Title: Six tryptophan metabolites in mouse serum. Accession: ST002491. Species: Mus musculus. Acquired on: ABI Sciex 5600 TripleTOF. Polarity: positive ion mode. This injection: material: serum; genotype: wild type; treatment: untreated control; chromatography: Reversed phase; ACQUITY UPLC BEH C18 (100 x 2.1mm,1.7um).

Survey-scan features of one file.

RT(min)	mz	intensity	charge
8.95	352.2390	6.3e2	-
8.95	470.3331	5.8e2	-
8.95	172.9772	5.4e2	-
8.95	126.9647	5.2e2	-
8.95	625.4134	4.7e2	-
8.95	258.8862	3.1e2	-
8.95	490.3087	2.9e2	-
8.95	621.4185	2.7e2	-
8.95	233.0783	2.5e2	-
8.95	285.2791	2.4e2	-
8.95	61.0395	2.4e2	-
8.95	173.0788	2.3e2	-
8.95	149.0226	2.2e2	-
8.95	440.2836	2.2e2	-
8.95	185.1152	1.8e2	-
8.95	145.9541	1.7e2	-
8.95	275.8892	1.7e2	-
8.99	459.2571	1.1e3	-
8.99	295.1525	1.0e3	-
8.99	209.1162	3.5e2	-
8.99	293.8550	2.3e2	-
8.99	371.1038	2.1e2	-
9.03	487.2914	1.4e2	-
9.07	237.1111	6.1e2	-
9.07	516.2972	5.8e2	-
9.07	335.1282	4.7e2	-
9.07	702.2104	4.4e2	-
9.07	71.9290	4.0e2	-
9.07	417.1664	3.4e2	-
9.07	315.1441	3.0e2	-
9.07	605.3865	2.7e2	-
9.07	369.1947	2.1e2	-
9.07	293.1371	1.7e2	-
9.07	179.1058	1.3e2	-
9.11	480.2790	1.3e3	-
9.11	538.2790	5.4e2	-
9.11	462.2655	5.1e2	-
9.11	498.2874	5.0e2	-
9.11	368.2688	4.9e2	-
9.11	257.2480	3.7e2	-
9.11	338.2200	3.5e2	-
9.11	330.1986	3.5e2	-
9.11	418.2500	3.4e2	-
9.11	279.1575	2.8e2	-
9.11	314.1662	2.5e2	-
9.11	482.3315	2.4e2	-
9.11	115.0761	2.2e2	-
9.11	194.1176	2.1e2	-
9.11	90.5071	2.1e2	-
9.11	235.1311	2.0e2	-
9.11	131.9681	1.8e2	-
9.11	195.9123	1.8e2	-
9.11	543.3992	1.5e2	-
9.11	209.9352	1.5e2	-
9.15	257.0998	1.4e2	-
9.19	55.0082	2.9e2	-
9.23	222.1469	1.9e2	-
9.27	985.7489	4.6e2	-
9.27	985.4383	2.0e2	-
9.31	985.5989	6.0e2	-
9.31	517.3014	5.9e2	-
9.31	985.5470	5.7e2	-
9.31	699.4873	5.6e2	-
9.31	538.2829	5.5e2	-
9.31	936.4151	4.9e2	-
9.31	512.3476	4.6e2	-
9.31	432.2672	4.0e2	-
9.31	277.1436	3.9e2	-
9.31	294.1958	3.6e2	-
9.31	561.3606	3.5e2	-
9.31	984.7574	3.5e2	-
9.31	354.2522	3.3e2	-
9.31	124.0865	3.0e2	-
9.31	936.2658	2.8e2	-
9.31	299.1822	2.6e2	-
9.31	581.3499	2.4e2	-
9.31	985.3905	2.3e2	-
9.31	154.9664	2.0e2	-
9.31	85.9408	1.8e2	-
9.31	275.1620	1.5e2	-
9.35	984.8563	2.5e2	-
9.35	918.2709	2.5e2	-
9.39	281.1372	2.9e2	-
9.39	985.4948	2.6e2	-
9.39	872.7566	2.5e2	-
9.43	874.9821	1.5e3	-
9.43	777.8747	1.4e3	-
9.43	875.1088	1.3e3	-
9.43	874.8558	1.3e3	2
9.43	777.7619	1.2e3	3
9.43	875.2325	1.2e3	-
9.43	778.2088	7.9e2	-
9.43	777.6510	6.6e2	3
9.43	874.7296	6.1e2	-
9.43	999.6910	5.7e2	-
9.43	875.4822	5.5e2	-
9.43	700.3918	5.5e2	-
9.43	999.9769	5.2e2	-
9.43	700.4886	4.3e2	-
9.43	930.7369	3.8e2	-
9.43	983.8073	3.5e2	-
9.43	777.5394	3.5e2	-
9.43	999.5497	3.3e2	-
9.43	874.4773	3.2e2	-
9.43	821.3571	3.1e2	-
9.43	996.9385	3.1e2	-
9.43	872.6944	3.1e2	-
9.43	930.6088	2.9e2	-
9.43	999.1124	2.8e2	-
9.43	775.6164	2.4e2	-
9.43	936.3734	2.2e2	-
9.47	683.4767	1.7e3	-
9.47	758.9749	1.7e3	-
9.47	759.6426	1.6e3	-
9.47	683.2783	1.5e3	-
9.47	976.3954	1.3e3	-
9.47	683.5792	1.3e3	-
9.47	854.5977	1.2e3	-
9.47	683.1771	8.7e2	2
9.47	853.5926	7.4e2	-
9.47	999.8330	7.2e2	-
9.47	621.4310	6.5e2	-
9.47	975.3945	6.5e2	-
9.47	621.5283	6.4e2	-
9.47	983.5260	5.9e2	-
9.47	683.7773	5.7e2	-
9.47	758.8656	5.7e2	1
9.47	860.7188	4.7e2	-
9.47	983.9593	3.3e2	-
9.47	621.1613	2.4e2	-
9.47	345.1886	2.3e2	-
9.47	972.6919	1.5e2	-
9.51	860.5899	5.9e2	-
9.51	686.4768	4.3e2	-
9.51	271.1162	4.2e2	-
9.51	567.3726	4.0e2	-
9.51	382.2784	3.7e2	-
9.51	985.2950	3.3e2	-
9.51	84.9944	2.6e2	-
9.70	489.3038	8.4e2	-
9.70	983.3696	4.8e2	-
9.70	517.2968	4.6e2	-
9.70	412.2939	3.3e2	-
9.70	440.3241	2.8e2	-
9.70	663.4320	2.5e2	-
9.70	642.4538	2.5e2	-
9.82	611.4011	3.1e2	-
9.86	251.1843	5.9e2	-
9.86	586.4160	4.9e2	-
9.86	641.4467	4.7e2	-
9.86	369.1955	4.4e2	-
9.86	374.2236	4.1e2	-
9.86	440.2864	3.1e2	-
9.86	67.0216	3.0e2	-
9.86	476.2950	2.6e2	-
9.86	275.8878	2.2e2	-
9.86	561.3271	2.0e2	-
9.86	289.2022	1.9e2	-
9.86	258.1376	1.7e2	-
9.86	539.3430	1.6e2	-
9.90	283.1530	1.2e3	-
9.90	569.3886	6.8e2	-
9.90	392.2880	4.8e2	-
9.90	279.1817	4.6e2	-
9.90	369.1899	3.2e2	-
9.90	90.5066	2.8e2	-
9.90	595.3667	2.7e2	-
9.90	138.9786	2.5e2	-
9.90	236.1662	2.3e2	-
9.90	85.9407	1.9e2	-
9.90	279.1587	1.5e2	-
9.94	223.1327	2.2e2	-
9.98	931.8726	4.5e2	-
9.98	931.7688	4.4e2	-
9.98	311.1471	2.3e2	-
9.98	186.2217	1.1e2	-
10.02	570.3873	5.5e2	-
10.02	931.9665	5.4e2	-
10.02	975.2438	4.5e2	-
10.02	584.4056	3.1e2	-
10.02	195.9118	2.5e2	-
10.02	84.9941	1.8e2	-
10.06	389.2512	1.7e3	-
10.06	251.1253	7.4e2	-
10.06	600.4358	5.9e2	-
10.06	329.1574	5.8e2	-
10.06	227.0887	5.4e2	-
10.06	591.3710	4.9e2	-
10.06	193.1221	4.4e2	-
10.06	575.3385	4.2e2	-
10.06	156.9653	4.0e2	-
10.06	432.2669	3.7e2	-
10.06	360.2085	3.1e2	-
10.06	448.2956	2.8e2	-
10.06	531.3135	2.8e2	-
10.06	263.1241	2.7e2	-
10.06	239.0880	2.7e2	-
10.06	385.2198	2.7e2	-
10.06	324.2025	2.3e2	-
10.06	184.9842	2.2e2	-
10.06	440.3224	2.2e2	-
10.06	116.0702	1.8e2	-
10.14	500.3796	3.7e2	-
10.14	299.1849	1.7e2	-
10.18	301.1619	1.2e3	-
10.18	367.2697	8.1e2	-
10.18	96.9605	6.8e2	-
10.18	583.4063	5.7e2	-
10.18	128.9508	5.5e2	-
10.18	625.4155	4.3e2	-
10.18	217.1054	4.0e2	-
10.18	182.9615	3.4e2	-
10.18	257.2486	3.3e2	-
10.18	313.9033	2.6e2	-
10.18	99.9686	2.3e2	-
10.22	541.3952	6.4e2	-
10.22	454.3056	4.4e2	-
10.22	403.1843	2.5e2	-
10.22	674.2355	2.1e2	-
10.26	932.8683	1.7e3	-
10.26	847.8825	1.4e3	-
10.26	932.9677	1.3e3	1
10.26	932.0674	1.2e3	-
10.26	935.9638	1.2e3	-
10.26	935.3590	1.1e3	-
10.26	931.9730	1.1e3	-
10.26	971.9197	9.1e2	3
10.26	934.4666	8.3e2	-
10.26	934.8722	8.3e2	-
10.26	413.2660	6.2e2	-
10.26	122.0959	5.1e2	-
10.26	366.1372	4.2e2	-
10.26	429.2454	3.3e2	-
10.30	525.3639	7.7e2	-
10.30	483.3539	7.1e2	-
10.30	505.3343	6.8e2	-
10.30	384.2978	3.7e2	-
10.30	393.2961	3.4e2	-
10.30	374.2216	3.3e2	-
10.34	569.3888	5.5e2	-
10.34	686.4760	5.0e2	-
10.34	699.4912	4.4e2	-
10.34	628.4320	3.5e2	-
10.38	351.2389	5.7e2	-
10.38	445.2778	5.4e2	-
10.38	368.2699	4.8e2	-
10.38	145.9296	2.3e2	-
10.42	257.1358	1.3e3	-
10.42	313.1628	7.6e2	-
10.42	426.3102	5.5e2	-
10.42	396.2631	5.1e2	-
10.42	685.4708	4.6e2	-
10.42	442.3379	4.1e2	-
10.42	627.4313	3.9e2	-
10.42	143.9586	3.1e2	-
10.46	337.2234	6.8e2	-
10.46	453.3062	6.3e2	-
10.46	126.9626	4.7e2	-
10.46	98.9607	3.2e2	-
10.53	974.6990	1.7e3	1
10.53	976.0267	1.7e3	3
10.53	972.1455	1.7e3	3
10.53	988.3719	1.6e3	-
10.53	975.2511	1.6e3	-
10.53	875.7296	1.5e3	-
10.53	975.4737	1.4e3	-
10.53	975.3638	1.4e3	-
10.53	875.8290	1.4e3	-
10.53	875.6275	1.3e3	-
10.53	988.2596	1.3e3	-
10.53	975.5857	1.3e3	3
10.53	875.5314	1.1e3	-
10.53	967.1520	1.1e3	-
10.53	975.8071	1.0e3	3
10.53	977.8007	1.0e3	1
10.53	873.1310	9.6e2	-
10.53	980.4663	9.2e2	-
10.53	877.8279	9.0e2	-
10.53	967.0382	8.8e2	-
10.53	979.0261	8.6e2	-
10.53	979.1355	8.6e2	-
10.53	878.0287	8.3e2	-
10.53	875.4304	7.8e2	2
10.53	960.4736	7.6e2	-
10.53	978.9141	7.3e2	-
10.53	980.3553	7.1e2	3
10.53	979.4749	6.9e2	-
10.53	989.0379	6.9e2	-
10.53	877.7285	6.4e2	1
10.53	967.8299	6.3e2	-
10.53	978.3602	6.3e2	-
10.53	875.3321	6.0e2	-
10.53	960.3620	5.8e2	-
10.53	878.1302	5.6e2	-
10.53	982.7961	5.3e2	-
10.53	981.2393	5.2e2	3
10.53	985.4577	5.1e2	-
10.53	983.6910	5.1e2	-
10.53	990.3623	4.9e2	-
10.53	794.3937	4.7e2	-
10.53	981.6880	4.2e2	3
10.53	879.3210	4.1e2	-
10.53	984.0233	3.7e2	-
10.57	977.6917	9.5e2	1
10.57	935.5773	9.4e2	-
10.57	977.5811	7.7e2	3
10.57	877.9298	7.6e2	2
10.57	978.1388	7.3e2	-
10.57	879.2230	5.6e2	-
10.57	982.2388	5.2e2	3
10.57	990.2402	5.2e2	-
10.57	984.4683	4.2e2	-
10.57	983.9037	4.1e2	-
10.57	981.7953	3.7e2	-
10.57	992.7884	3.3e2	-
10.61	813.4189	2.5e2	-
10.65	979.2458	1.1e3	1
10.65	986.4828	1.0e3	-
10.65	980.8069	8.9e2	-
10.65	979.3570	8.1e2	-
10.65	977.4705	7.7e2	-
10.65	981.3520	7.6e2	1
10.65	984.5778	5.5e2	-
10.65	980.0253	5.5e2	-
10.65	991.6022	5.3e2	-
10.65	965.8100	4.9e2	-
10.65	984.9098	4.5e2	-
10.69	971.5889	1.7e3	-
10.69	973.3636	1.6e3	-
10.69	973.5865	1.5e3	-
10.69	874.1318	1.4e3	-
10.69	874.0306	1.3e3	-
10.69	973.6998	1.2e3	3
10.69	874.2295	1.1e3	-
10.69	980.5816	1.1e3	3
10.69	977.2479	9.5e2	1
10.69	973.9184	9.4e2	3
10.69	966.3625	8.7e2	3
10.69	966.4728	8.7e2	-
10.69	877.2248	8.7e2	-
10.69	973.8071	8.7e2	3
10.69	877.1272	8.6e2	-
10.69	966.5878	8.2e2	-
10.69	877.0249	7.9e2	2
10.69	986.7064	7.9e2	-
10.69	876.3271	6.9e2	2
10.69	966.8106	6.5e2	-
10.69	876.9261	6.4e2	2
10.69	876.1302	6.1e2	-
10.69	982.1290	4.8e2	-
10.69	980.1259	4.4e2	-
10.69	554.3322	4.4e2	-
10.73	991.5805	4.5e2	-
10.81	533.3277	7.7e2	-
10.81	511.3473	5.9e2	-
10.81	483.3536	5.6e2	-
10.81	542.3919	5.3e2	-
10.81	480.2795	3.5e2	-
10.85	112.9554	9.9e2	-
10.85	453.3047	7.6e2	-
10.85	299.1475	6.3e2	-
10.85	237.1480	3.3e2	-
10.85	72.9368	3.0e2	-
10.93	874.5510	1.1e3	-
10.93	874.3368	7.8e2	-
10.93	999.0147	5.8e2	-
10.93	992.6759	5.1e2	-
10.97	964.7172	1.4e3	-
10.97	987.9069	1.4e3	3
10.97	986.8015	1.3e3	-
10.97	999.2569	1.1e3	-
10.97	984.2511	1.0e3	-
10.97	990.3502	9.0e2	-
10.97	987.6871	7.7e2	3
10.97	847.7969	6.4e2	-
10.97	989.9079	5.8e2	3
10.97	277.1412	5.2e2	-
10.97	986.0166	5.1e2	3
10.97	992.7893	3.0e2	-
10.97	965.0343	2.9e2	-
10.97	261.1097	2.7e2	-
11.01	583.4060	5.5e2	-
11.01	528.3754	2.9e2	-
11.01	89.9395	2.8e2	-
11.01	143.9585	2.4e2	-
11.05	213.1479	1.4e3	-
11.13	999.0832	2.7e2	-
11.17	968.5792	3.2e2	-
11.17	570.3880	2.9e2	-
11.17	979.6947	2.1e2	-
11.17	67.0217	1.9e2	-
11.21	980.3208	1.1e3	-
11.21	431.2620	1.1e3	-
11.21	715.2400	6.5e2	-
11.21	426.3095	5.0e2	-
11.21	329.1584	4.5e2	-
11.21	600.4344	4.3e2	-
11.21	55.9340	3.9e2	-
11.21	415.2313	3.7e2	-
11.21	327.1789	3.4e2	-
